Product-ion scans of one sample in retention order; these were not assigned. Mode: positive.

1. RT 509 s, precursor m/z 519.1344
mz=69.037; rel=3
mz=71.050; rel=4
mz=81.031; rel=4
mz=85.032; rel=4
mz=97.027; rel=4
mz=109.028; rel=11
mz=127.036; rel=8
mz=127.112; rel=3
mz=145.050; rel=6
mz=167.150; rel=4
mz=215.094; rel=15
mz=216.097; rel=5
mz=233.094; rel=6
mz=287.054; rel=100
mz=288.055; rel=24
mz=289.068; rel=3

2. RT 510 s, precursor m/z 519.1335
mz=69.035; rel=3
mz=71.052; rel=4
mz=81.035; rel=8
mz=85.028; rel=3
mz=97.030; rel=6
mz=99.043; rel=3
mz=109.027; rel=9
mz=127.036; rel=6
mz=145.047; rel=6
mz=149.130; rel=3
mz=185.151; rel=4
mz=215.093; rel=27
mz=287.052; rel=100
mz=287.173; rel=3
mz=288.059; rel=12
mz=305.248; rel=3

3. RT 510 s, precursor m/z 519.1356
mz=69.035; rel=4
mz=71.047; rel=4
mz=99.044; rel=4
mz=109.029; rel=8
mz=127.039; rel=12
mz=145.047; rel=5
mz=173.072; rel=4
mz=191.217; rel=4
mz=215.092; rel=28
mz=216.080; rel=3
mz=216.109; rel=4
mz=287.055; rel=100
mz=288.055; rel=19
mz=289.117; rel=4
mz=423.271; rel=4
mz=465.326; rel=4
mz=488.927; rel=4

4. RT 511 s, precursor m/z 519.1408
mz=71.051; rel=6
mz=89.055; rel=5
mz=97.027; rel=6
mz=127.044; rel=6
mz=145.053; rel=6
mz=167.142; rel=5
mz=215.091; rel=25
mz=219.204; rel=5
mz=287.055; rel=100
mz=288.054; rel=19

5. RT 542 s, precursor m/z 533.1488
mz=69.034; rel=4
mz=85.064; rel=18
mz=97.031; rel=9
mz=103.075; rel=4
mz=109.026; rel=9
mz=127.037; rel=4
mz=145.046; rel=6
mz=187.089; rel=4
mz=229.113; rel=17
mz=230.116; rel=4
mz=287.055; rel=100
mz=288.058; rel=27
mz=288.134; rel=4

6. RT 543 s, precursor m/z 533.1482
mz=85.026; rel=3
mz=85.065; rel=8
mz=97.027; rel=11
mz=109.028; rel=5
mz=127.040; rel=9
mz=145.050; rel=4
mz=229.103; rel=26
mz=230.120; rel=4
mz=287.057; rel=100
mz=287.158; rel=4
mz=288.059; rel=16

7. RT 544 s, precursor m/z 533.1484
mz=69.034; rel=7
mz=85.030; rel=3
mz=85.066; rel=8
mz=97.028; rel=4
mz=99.038; rel=2
mz=109.024; rel=7
mz=127.039; rel=9
mz=128.038; rel=2
mz=145.050; rel=3
mz=229.107; rel=20
mz=230.118; rel=4
mz=247.128; rel=4
mz=287.053; rel=100
mz=288.058; rel=23
mz=288.128; rel=3
mz=289.063; rel=4

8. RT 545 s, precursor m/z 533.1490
mz=85.028; rel=2
mz=85.065; rel=6
mz=97.029; rel=9
mz=99.045; rel=3
mz=109.035; rel=3
mz=127.033; rel=8
mz=145.049; rel=6
mz=229.107; rel=22
mz=230.120; rel=5
mz=247.111; rel=3
mz=287.054; rel=100
mz=288.057; rel=14
mz=353.056; rel=3
mz=439.872; rel=2

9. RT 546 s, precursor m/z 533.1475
mz=85.026; rel=5
mz=85.062; rel=13
mz=97.027; rel=4
mz=109.029; rel=3
mz=127.037; rel=8
mz=128.038; rel=3
mz=145.057; rel=4
mz=229.106; rel=18
mz=287.055; rel=100
mz=287.222; rel=3
mz=288.061; rel=10
mz=289.066; rel=2

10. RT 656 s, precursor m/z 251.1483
mz=67.052; rel=20
mz=69.070; rel=7
mz=71.049; rel=8
mz=81.070; rel=14
mz=83.053; rel=4
mz=109.100; rel=100
mz=110.103; rel=10
mz=125.065; rel=13
mz=137.059; rel=4
mz=162.099; rel=4

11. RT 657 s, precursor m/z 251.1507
mz=67.054; rel=18
mz=69.069; rel=15
mz=71.047; rel=6
mz=79.055; rel=3
mz=81.067; rel=6
mz=109.101; rel=100
mz=110.105; rel=7
mz=121.103; rel=3
mz=125.058; rel=5
mz=127.113; rel=6
mz=137.054; rel=4
mz=149.056; rel=4
mz=177.088; rel=5
mz=179.136; rel=3
mz=207.138; rel=3
mz=247.070; rel=3

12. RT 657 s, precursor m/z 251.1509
mz=67.054; rel=15
mz=69.070; rel=9
mz=71.047; rel=8
mz=81.069; rel=8
mz=93.070; rel=2
mz=109.101; rel=100
mz=110.104; rel=7
mz=125.058; rel=11
mz=137.057; rel=4
mz=149.060; rel=3
mz=177.090; rel=4
mz=191.106; rel=3

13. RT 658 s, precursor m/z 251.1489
mz=67.055; rel=14
mz=69.070; rel=21
mz=71.050; rel=5
mz=79.054; rel=2
mz=81.069; rel=5
mz=107.086; rel=2
mz=109.101; rel=100
mz=110.103; rel=6
mz=125.059; rel=8
mz=127.111; rel=2
mz=137.063; rel=4
mz=151.079; rel=3
mz=177.086; rel=2

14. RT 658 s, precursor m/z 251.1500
mz=67.054; rel=21
mz=69.069; rel=15
mz=71.049; rel=7
mz=81.070; rel=7
mz=107.086; rel=3
mz=109.101; rel=100
mz=110.106; rel=9
mz=125.063; rel=9
mz=127.112; rel=3
mz=137.060; rel=3
mz=177.094; rel=3
mz=179.108; rel=3

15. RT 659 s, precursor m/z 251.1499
mz=67.054; rel=18
mz=68.058; rel=2
mz=69.070; rel=10
mz=71.049; rel=5
mz=81.069; rel=11
mz=109.101; rel=100
mz=110.106; rel=8
mz=125.060; rel=9
mz=127.111; rel=3
mz=177.091; rel=3

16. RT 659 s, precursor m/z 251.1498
mz=67.053; rel=16
mz=69.069; rel=16
mz=71.049; rel=10
mz=79.055; rel=2
mz=81.071; rel=8
mz=109.101; rel=100
mz=110.105; rel=10
mz=125.057; rel=12
mz=127.107; rel=3
mz=137.059; rel=6
mz=149.056; rel=2

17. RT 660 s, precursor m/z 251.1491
mz=67.055; rel=19
mz=68.058; rel=2
mz=69.070; rel=17
mz=70.073; rel=3
mz=71.048; rel=5
mz=81.072; rel=9
mz=109.101; rel=100
mz=110.102; rel=7
mz=125.057; rel=6
mz=137.061; rel=3
mz=151.076; rel=2

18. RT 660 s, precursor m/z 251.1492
mz=67.055; rel=21
mz=69.070; rel=13
mz=71.049; rel=6
mz=81.069; rel=8
mz=109.101; rel=100
mz=110.105; rel=5
mz=125.057; rel=9
mz=127.114; rel=3
mz=137.061; rel=2
mz=149.063; rel=2
mz=151.071; rel=3
mz=175.115; rel=2
mz=177.087; rel=3
mz=191.106; rel=2

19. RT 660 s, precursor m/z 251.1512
mz=67.054; rel=17
mz=68.056; rel=2
mz=69.070; rel=17
mz=71.048; rel=7
mz=81.069; rel=7
mz=107.091; rel=2
mz=109.101; rel=100
mz=110.106; rel=5
mz=125.059; rel=10
mz=127.112; rel=3
mz=137.057; rel=4
mz=177.094; rel=2
mz=189.086; rel=4

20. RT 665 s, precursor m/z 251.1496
mz=79.054; rel=10
mz=81.070; rel=15
mz=95.050; rel=10
mz=97.106; rel=10
mz=105.070; rel=7
mz=107.087; rel=7
mz=109.064; rel=100
mz=109.105; rel=18
mz=111.046; rel=13
mz=121.067; rel=28
mz=123.116; rel=9
mz=133.098; rel=11
mz=143.077; rel=7
mz=147.122; rel=7
mz=149.154; rel=9
mz=169.087; rel=9
mz=173.126; rel=13
mz=189.163; rel=7

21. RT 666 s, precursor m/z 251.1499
mz=69.074; rel=6
mz=81.071; rel=11
mz=91.057; rel=9
mz=93.071; rel=9
mz=95.049; rel=6
mz=105.068; rel=16
mz=107.082; rel=7
mz=109.064; rel=100
mz=109.102; rel=15
mz=110.066; rel=14
mz=111.047; rel=22
mz=121.064; rel=35
mz=123.081; rel=16
mz=135.079; rel=10
mz=147.116; rel=11
mz=169.101; rel=10
mz=173.131; rel=8
mz=189.160; rel=7

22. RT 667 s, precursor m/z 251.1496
mz=81.071; rel=16
mz=83.046; rel=6
mz=93.068; rel=10
mz=95.084; rel=7
mz=97.100; rel=9
mz=105.071; rel=7
mz=109.063; rel=100
mz=109.100; rel=17
mz=111.043; rel=16
mz=121.064; rel=32
mz=133.102; rel=7
mz=147.113; rel=12
mz=149.130; rel=7
mz=169.087; rel=8
mz=173.130; rel=6
mz=175.126; rel=6
mz=181.085; rel=10
mz=189.166; rel=9

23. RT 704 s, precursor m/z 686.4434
mz=289.217; rel=3
mz=290.232; rel=3
mz=317.209; rel=14
mz=318.319; rel=3
mz=335.223; rel=100
mz=336.224; rel=31
mz=352.246; rel=30
mz=353.251; rel=14
mz=354.274; rel=4

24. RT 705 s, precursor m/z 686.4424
mz=289.199; rel=2
mz=317.217; rel=10
mz=333.352; rel=2
mz=335.219; rel=100
mz=336.223; rel=16
mz=337.222; rel=3
mz=352.248; rel=39
mz=353.254; rel=8
mz=354.234; rel=3

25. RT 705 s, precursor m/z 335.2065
mz=95.049; rel=60
mz=107.084; rel=15
mz=119.085; rel=25
mz=121.101; rel=16
mz=163.111; rel=15
mz=177.128; rel=34
mz=213.164; rel=50
mz=227.184; rel=16
mz=229.197; rel=18
mz=231.178; rel=44
mz=232.175; rel=15
mz=243.208; rel=14
mz=247.204; rel=16
mz=253.196; rel=14
mz=271.204; rel=100
mz=272.214; rel=22
mz=289.220; rel=47
mz=317.210; rel=50

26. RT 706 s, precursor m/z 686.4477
mz=289.216; rel=5
mz=317.210; rel=14
mz=318.220; rel=4
mz=335.221; rel=100
mz=335.370; rel=3
mz=336.225; rel=28
mz=352.246; rel=38
mz=352.334; rel=2
mz=353.258; rel=4

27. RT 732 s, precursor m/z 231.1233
mz=121.062; rel=10
mz=135.082; rel=16
mz=143.082; rel=11
mz=147.082; rel=17
mz=158.073; rel=12
mz=159.079; rel=25
mz=160.083; rel=28
mz=161.096; rel=100
mz=172.083; rel=13
mz=173.093; rel=67
mz=174.107; rel=44
mz=175.111; rel=22
mz=185.092; rel=12
mz=186.105; rel=35
mz=187.124; rel=10
mz=189.095; rel=13
mz=201.084; rel=14
mz=203.139; rel=14

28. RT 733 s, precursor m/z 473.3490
mz=81.072; rel=8
mz=105.069; rel=13
mz=109.099; rel=8
mz=119.087; rel=8
mz=123.117; rel=6
mz=145.104; rel=7
mz=147.117; rel=7
mz=161.133; rel=19
mz=175.148; rel=9
mz=179.146; rel=10
mz=191.178; rel=9
mz=201.164; rel=64
mz=202.164; rel=10
mz=207.173; rel=16
mz=219.173; rel=100
mz=220.179; rel=14
mz=237.186; rel=86
mz=238.187; rel=16

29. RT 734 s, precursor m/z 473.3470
mz=81.068; rel=12
mz=95.087; rel=7
mz=119.082; rel=10
mz=123.121; rel=8
mz=131.081; rel=7
mz=145.102; rel=8
mz=159.115; rel=8
mz=161.133; rel=21
mz=162.139; rel=8
mz=179.143; rel=9
mz=191.179; rel=10
mz=201.164; rel=62
mz=202.165; rel=10
mz=207.174; rel=11
mz=219.174; rel=100
mz=220.177; rel=20
mz=237.188; rel=91
mz=238.183; rel=14

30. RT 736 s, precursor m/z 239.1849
mz=69.070; rel=36
mz=79.054; rel=28
mz=81.070; rel=100
mz=91.052; rel=47
mz=93.070; rel=68
mz=95.085; rel=97
mz=105.070; rel=82
mz=107.086; rel=49
mz=109.100; rel=56
mz=119.085; rel=52
mz=121.100; rel=30
mz=123.115; rel=33
mz=131.084; rel=21
mz=145.101; rel=50
mz=146.104; rel=20
mz=147.116; rel=25
mz=159.114; rel=42
mz=160.122; rel=20

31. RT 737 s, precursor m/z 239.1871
mz=67.054; rel=29
mz=69.068; rel=21
mz=79.054; rel=26
mz=81.069; rel=100
mz=91.054; rel=18
mz=93.070; rel=23
mz=95.086; rel=41
mz=105.070; rel=53
mz=107.086; rel=24
mz=109.100; rel=40
mz=119.084; rel=59
mz=121.102; rel=19
mz=123.115; rel=19
mz=131.085; rel=13
mz=133.101; rel=15
mz=145.101; rel=30
mz=147.116; rel=33
mz=159.120; rel=14

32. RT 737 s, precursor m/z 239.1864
mz=69.073; rel=19
mz=79.055; rel=17
mz=81.070; rel=100
mz=91.057; rel=24
mz=93.069; rel=28
mz=95.087; rel=51
mz=97.099; rel=15
mz=105.067; rel=63
mz=107.085; rel=31
mz=109.100; rel=42
mz=119.086; rel=47
mz=121.104; rel=18
mz=123.114; rel=35
mz=133.099; rel=27
mz=145.101; rel=31
mz=147.114; rel=21
mz=148.117; rel=16
mz=159.118; rel=15

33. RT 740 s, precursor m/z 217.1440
mz=79.054; rel=3
mz=81.073; rel=3
mz=91.055; rel=3
mz=105.071; rel=9
mz=107.083; rel=3
mz=121.065; rel=7
mz=133.100; rel=9
mz=134.100; rel=3
mz=145.060; rel=3
mz=146.073; rel=12
mz=147.078; rel=7
mz=159.076; rel=7
mz=160.086; rel=8
mz=161.096; rel=100
mz=162.099; rel=13
mz=173.097; rel=3
mz=174.107; rel=5
mz=175.112; rel=17

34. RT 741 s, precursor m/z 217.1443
mz=81.067; rel=3
mz=91.052; rel=4
mz=105.070; rel=13
mz=121.066; rel=8
mz=121.100; rel=3
mz=133.062; rel=3
mz=133.100; rel=11
mz=143.085; rel=4
mz=145.065; rel=5
mz=146.072; rel=19
mz=147.083; rel=9
mz=159.082; rel=11
mz=160.092; rel=8
mz=161.096; rel=100
mz=162.099; rel=14
mz=173.096; rel=6
mz=174.101; rel=7
mz=175.111; rel=25

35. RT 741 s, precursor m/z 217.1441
mz=79.054; rel=4
mz=93.071; rel=3
mz=105.070; rel=11
mz=119.082; rel=4
mz=121.064; rel=11
mz=133.100; rel=9
mz=135.077; rel=5
mz=145.066; rel=3
mz=146.073; rel=14
mz=147.080; rel=11
mz=157.096; rel=3
mz=159.079; rel=11
mz=160.087; rel=7
mz=161.096; rel=100
mz=162.098; rel=13
mz=173.097; rel=6
mz=174.109; rel=5
mz=175.110; rel=25

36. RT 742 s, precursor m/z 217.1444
mz=105.071; rel=10
mz=107.048; rel=3
mz=119.087; rel=4
mz=121.063; rel=12
mz=128.060; rel=4
mz=133.065; rel=4
mz=133.098; rel=9
mz=135.079; rel=4
mz=146.072; rel=17
mz=147.079; rel=16
mz=157.108; rel=3
mz=159.082; rel=10
mz=160.085; rel=5
mz=161.096; rel=100
mz=162.098; rel=11
mz=173.098; rel=6
mz=174.104; rel=8
mz=175.113; rel=19

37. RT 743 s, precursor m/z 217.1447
mz=91.056; rel=3
mz=105.068; rel=9
mz=119.085; rel=3
mz=121.067; rel=11
mz=133.065; rel=5
mz=133.102; rel=12
mz=143.084; rel=5
mz=145.101; rel=3
mz=146.073; rel=14
mz=147.078; rel=8
mz=159.085; rel=7
mz=160.095; rel=6
mz=161.095; rel=100
mz=162.101; rel=8
mz=173.096; rel=4
mz=174.109; rel=5
mz=175.112; rel=22
mz=176.117; rel=4

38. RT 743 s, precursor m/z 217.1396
mz=79.051; rel=3
mz=93.068; rel=4
mz=105.070; rel=11
mz=119.085; rel=4
mz=121.064; rel=15
mz=133.102; rel=6
mz=135.081; rel=3
mz=145.097; rel=3
mz=146.073; rel=16
mz=147.080; rel=7
mz=159.082; rel=6
mz=160.092; rel=6
mz=161.096; rel=100
mz=162.099; rel=13
mz=173.096; rel=4
mz=174.104; rel=5
mz=175.113; rel=23
mz=176.114; rel=4

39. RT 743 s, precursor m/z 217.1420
mz=105.070; rel=9
mz=119.084; rel=2
mz=121.066; rel=9
mz=128.062; rel=3
mz=133.103; rel=9
mz=135.082; rel=3
mz=145.062; rel=2
mz=146.073; rel=13
mz=147.079; rel=9
mz=147.113; rel=2
mz=158.079; rel=2
mz=159.080; rel=7
mz=160.088; rel=4
mz=161.095; rel=100
mz=162.098; rel=17
mz=173.094; rel=3
mz=174.101; rel=6
mz=175.114; rel=15

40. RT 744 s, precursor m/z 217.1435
mz=91.053; rel=5
mz=105.069; rel=9
mz=119.085; rel=4
mz=121.067; rel=9
mz=122.072; rel=4
mz=133.100; rel=9
mz=142.082; rel=3
mz=143.084; rel=4
mz=145.099; rel=3
mz=146.073; rel=11
mz=147.079; rel=10
mz=159.079; rel=11
mz=160.087; rel=10
mz=161.096; rel=100
mz=162.101; rel=7
mz=173.098; rel=6
mz=174.105; rel=7
mz=175.113; rel=20

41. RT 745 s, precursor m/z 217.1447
mz=105.069; rel=12
mz=119.081; rel=4
mz=121.066; rel=9
mz=129.068; rel=5
mz=133.102; rel=7
mz=142.075; rel=3
mz=145.065; rel=5
mz=146.072; rel=22
mz=147.080; rel=11
mz=159.081; rel=8
mz=159.122; rel=3
mz=160.088; rel=10
mz=161.097; rel=100
mz=162.100; rel=15
mz=173.097; rel=5
mz=174.104; rel=9
mz=175.109; rel=18
mz=176.115; rel=7

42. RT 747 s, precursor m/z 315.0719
mz=121.028; rel=4
mz=257.040; rel=4
mz=272.071; rel=7
mz=299.052; rel=8
mz=299.901; rel=4
mz=300.062; rel=100
mz=301.068; rel=28

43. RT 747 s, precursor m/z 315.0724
mz=121.027; rel=3
mz=257.056; rel=2
mz=271.066; rel=3
mz=272.069; rel=2
mz=299.046; rel=6
mz=299.741; rel=2
mz=300.064; rel=100
mz=301.066; rel=19
mz=302.058; rel=4

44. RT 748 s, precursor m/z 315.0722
mz=229.046; rel=2
mz=244.064; rel=2
mz=257.042; rel=3
mz=271.056; rel=5
mz=272.067; rel=6
mz=299.056; rel=6
mz=300.063; rel=100
mz=300.187; rel=3
mz=301.069; rel=11
mz=302.066; rel=4

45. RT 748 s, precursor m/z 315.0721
mz=257.046; rel=3
mz=271.058; rel=3
mz=272.068; rel=6
mz=299.055; rel=5
mz=300.063; rel=100
mz=301.062; rel=19
mz=302.094; rel=3

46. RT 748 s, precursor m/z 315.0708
mz=121.031; rel=3
mz=257.043; rel=3
mz=271.058; rel=2
mz=272.070; rel=3
mz=299.056; rel=7
mz=300.062; rel=100
mz=301.068; rel=18
mz=302.069; rel=3

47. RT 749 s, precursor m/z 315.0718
mz=257.042; rel=3
mz=271.058; rel=3
mz=272.066; rel=3
mz=299.060; rel=4
mz=300.063; rel=100
mz=301.066; rel=15

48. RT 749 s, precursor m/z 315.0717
mz=121.031; rel=2
mz=272.063; rel=4
mz=299.053; rel=6
mz=300.063; rel=100
mz=301.067; rel=17
mz=302.071; rel=2

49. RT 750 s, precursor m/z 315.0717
mz=257.043; rel=2
mz=272.068; rel=5
mz=299.058; rel=5
mz=300.063; rel=100
mz=301.065; rel=17

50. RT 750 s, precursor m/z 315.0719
mz=257.043; rel=2
mz=271.055; rel=3
mz=272.069; rel=4
mz=299.050; rel=7
mz=300.063; rel=100
mz=301.067; rel=16
mz=302.072; rel=2

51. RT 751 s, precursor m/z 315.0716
mz=121.028; rel=2
mz=229.049; rel=2
mz=257.039; rel=2
mz=272.067; rel=3
mz=299.054; rel=6
mz=300.063; rel=100
mz=301.067; rel=18
mz=302.068; rel=3

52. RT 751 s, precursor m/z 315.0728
mz=229.046; rel=2
mz=272.065; rel=4
mz=299.057; rel=5
mz=300.063; rel=100
mz=301.067; rel=14

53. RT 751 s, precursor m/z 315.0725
mz=257.049; rel=3
mz=271.057; rel=3
mz=272.067; rel=5
mz=299.057; rel=4
mz=300.063; rel=100
mz=301.065; rel=19
mz=302.071; rel=2

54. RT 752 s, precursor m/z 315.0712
mz=257.043; rel=2
mz=271.065; rel=2
mz=272.073; rel=5
mz=299.057; rel=4
mz=300.062; rel=100
mz=301.067; rel=17
mz=302.072; rel=3

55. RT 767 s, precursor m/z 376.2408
mz=136.061; rel=26
mz=209.129; rel=55
mz=218.134; rel=30
mz=275.175; rel=34
mz=292.203; rel=63
mz=293.186; rel=51
mz=302.188; rel=100
mz=358.247; rel=31

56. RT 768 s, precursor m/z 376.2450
mz=209.131; rel=73
mz=210.131; rel=16
mz=275.174; rel=26
mz=292.208; rel=73
mz=293.195; rel=59
mz=293.284; rel=19
mz=294.181; rel=20
mz=302.185; rel=100

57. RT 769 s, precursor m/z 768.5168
mz=314.845; rel=5
mz=376.260; rel=100
mz=377.265; rel=29
mz=378.252; rel=7
mz=393.286; rel=77
mz=394.273; rel=17
mz=395.283; rel=7

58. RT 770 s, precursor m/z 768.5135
mz=376.259; rel=100
mz=376.396; rel=2
mz=377.261; rel=20
mz=393.285; rel=74
mz=394.292; rel=16
mz=395.298; rel=3
mz=660.533; rel=2

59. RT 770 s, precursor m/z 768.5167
mz=376.258; rel=100
mz=377.265; rel=23
mz=378.263; rel=3
mz=393.286; rel=61
mz=394.289; rel=23
mz=395.285; rel=5

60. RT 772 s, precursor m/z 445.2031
mz=81.069; rel=5
mz=95.083; rel=5
mz=109.067; rel=8
mz=119.084; rel=8
mz=145.031; rel=7
mz=169.085; rel=39
mz=170.088; rel=8
mz=173.130; rel=11
mz=177.053; rel=100
mz=178.062; rel=11
mz=178.163; rel=9
mz=181.086; rel=21
mz=187.150; rel=15
mz=191.147; rel=7
mz=205.133; rel=6
mz=233.151; rel=14
mz=235.143; rel=5
mz=251.164; rel=33

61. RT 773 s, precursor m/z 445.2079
mz=145.029; rel=16
mz=149.063; rel=4
mz=150.816; rel=4
mz=155.073; rel=4
mz=163.078; rel=6
mz=169.086; rel=27
mz=173.131; rel=6
mz=177.054; rel=100
mz=178.056; rel=11
mz=179.060; rel=4
mz=181.085; rel=15
mz=187.147; rel=9
mz=203.086; rel=5
mz=233.145; rel=10
mz=251.165; rel=22
mz=261.067; rel=4

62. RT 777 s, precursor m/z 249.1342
mz=71.047; rel=6
mz=81.069; rel=6
mz=83.049; rel=42
mz=91.053; rel=6
mz=95.013; rel=100
mz=105.067; rel=7
mz=107.085; rel=13
mz=119.086; rel=9
mz=135.081; rel=30
mz=137.060; rel=31
mz=147.081; rel=22
mz=151.037; rel=15
mz=151.075; rel=13
mz=163.075; rel=34
mz=175.076; rel=17
mz=177.091; rel=12
mz=188.083; rel=6
mz=189.091; rel=6

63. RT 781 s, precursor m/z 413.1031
mz=79.056; rel=5
mz=165.054; rel=100
mz=166.058; rel=13
mz=177.058; rel=17
mz=179.028; rel=8
mz=233.085; rel=9
mz=383.115; rel=7

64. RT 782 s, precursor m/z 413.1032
mz=119.081; rel=4
mz=165.054; rel=100
mz=166.057; rel=7
mz=167.059; rel=4
mz=177.057; rel=14
mz=179.030; rel=10
mz=201.047; rel=4
mz=203.070; rel=4
mz=233.086; rel=7
mz=234.087; rel=6
mz=327.324; rel=4

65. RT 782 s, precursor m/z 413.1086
mz=165.055; rel=100
mz=166.060; rel=13
mz=173.079; rel=4
mz=177.058; rel=16
mz=178.060; rel=4
mz=179.041; rel=8
mz=181.040; rel=6
mz=233.090; rel=6
mz=383.110; rel=7

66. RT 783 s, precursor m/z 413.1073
mz=79.058; rel=9
mz=165.055; rel=100
mz=166.059; rel=24
mz=173.051; rel=6
mz=177.060; rel=11
mz=179.031; rel=14
mz=231.083; rel=7
mz=233.079; rel=11
mz=383.129; rel=11
mz=384.109; rel=5

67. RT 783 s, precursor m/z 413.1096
mz=107.047; rel=4
mz=165.054; rel=100
mz=166.061; rel=13
mz=167.076; rel=5
mz=177.056; rel=17
mz=178.061; rel=4
mz=179.037; rel=16
mz=231.063; rel=5
mz=233.079; rel=5
mz=237.096; rel=4
mz=383.110; rel=11
mz=383.164; rel=5

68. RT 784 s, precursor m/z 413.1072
mz=165.054; rel=100
mz=166.057; rel=20
mz=173.071; rel=5
mz=177.066; rel=7
mz=179.034; rel=15
mz=180.037; rel=6
mz=233.077; rel=6
mz=234.070; rel=5
mz=299.260; rel=4
mz=383.103; rel=10

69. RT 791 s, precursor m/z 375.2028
mz=67.054; rel=47
mz=68.060; rel=27
mz=83.049; rel=50
mz=95.050; rel=100
mz=95.089; rel=37
mz=133.099; rel=25
mz=177.123; rel=26
mz=192.146; rel=27
mz=201.135; rel=45
mz=209.132; rel=25
mz=287.196; rel=25
mz=292.198; rel=37
mz=292.229; rel=51
mz=293.190; rel=44
mz=302.185; rel=38
mz=309.182; rel=31
mz=315.196; rel=40
mz=343.264; rel=25

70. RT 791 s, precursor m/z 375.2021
mz=67.055; rel=12
mz=83.049; rel=55
mz=95.049; rel=100
mz=113.095; rel=14
mz=135.079; rel=15
mz=163.083; rel=19
mz=173.157; rel=13
mz=174.142; rel=11
mz=189.106; rel=14
mz=191.146; rel=22
mz=201.123; rel=55
mz=202.138; rel=18
mz=209.134; rel=13
mz=219.133; rel=18
mz=280.186; rel=12
mz=292.202; rel=28
mz=302.186; rel=21
mz=315.199; rel=27

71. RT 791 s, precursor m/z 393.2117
mz=67.054; rel=5
mz=95.048; rel=9
mz=113.068; rel=5
mz=133.099; rel=10
mz=141.057; rel=5
mz=173.129; rel=6
mz=175.147; rel=8
mz=191.145; rel=18
mz=201.130; rel=15
mz=203.172; rel=7
mz=217.152; rel=7
mz=219.140; rel=7
mz=237.155; rel=5
mz=255.165; rel=8
mz=297.176; rel=9
mz=315.193; rel=5
mz=376.258; rel=100
mz=377.260; rel=23

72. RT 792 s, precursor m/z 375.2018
mz=65.039; rel=11
mz=67.055; rel=29
mz=83.049; rel=58
mz=95.050; rel=100
mz=95.086; rel=23
mz=119.084; rel=15
mz=158.094; rel=10
mz=175.146; rel=12
mz=191.144; rel=17
mz=201.124; rel=72
mz=203.134; rel=11
mz=209.136; rel=11
mz=292.205; rel=12
mz=293.180; rel=24
mz=297.184; rel=10
mz=297.216; rel=12
mz=302.188; rel=20
mz=315.191; rel=37

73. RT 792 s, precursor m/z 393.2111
mz=83.049; rel=9
mz=95.046; rel=20
mz=119.086; rel=11
mz=133.101; rel=15
mz=134.103; rel=7
mz=160.124; rel=6
mz=173.130; rel=7
mz=191.142; rel=33
mz=192.151; rel=7
mz=201.130; rel=27
mz=209.151; rel=9
mz=219.138; rel=24
mz=251.175; rel=7
mz=255.175; rel=6
mz=297.168; rel=23
mz=315.190; rel=9
mz=376.257; rel=100
mz=377.266; rel=27

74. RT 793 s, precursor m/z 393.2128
mz=67.052; rel=10
mz=83.047; rel=11
mz=95.049; rel=45
mz=119.084; rel=17
mz=133.101; rel=25
mz=141.055; rel=10
mz=175.146; rel=28
mz=191.143; rel=54
mz=192.148; rel=12
mz=201.126; rel=36
mz=209.154; rel=9
mz=219.138; rel=50
mz=220.145; rel=14
mz=255.157; rel=13
mz=269.188; rel=9
mz=297.169; rel=45
mz=376.256; rel=100
mz=377.263; rel=26

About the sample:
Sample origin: Eremophila warnesii
Instrument: micrOTOF-Q II
Preparation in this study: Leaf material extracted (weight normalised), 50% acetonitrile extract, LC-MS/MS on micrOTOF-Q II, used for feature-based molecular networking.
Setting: eremean
Material: leaf extract
Phylogenetic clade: h
Study: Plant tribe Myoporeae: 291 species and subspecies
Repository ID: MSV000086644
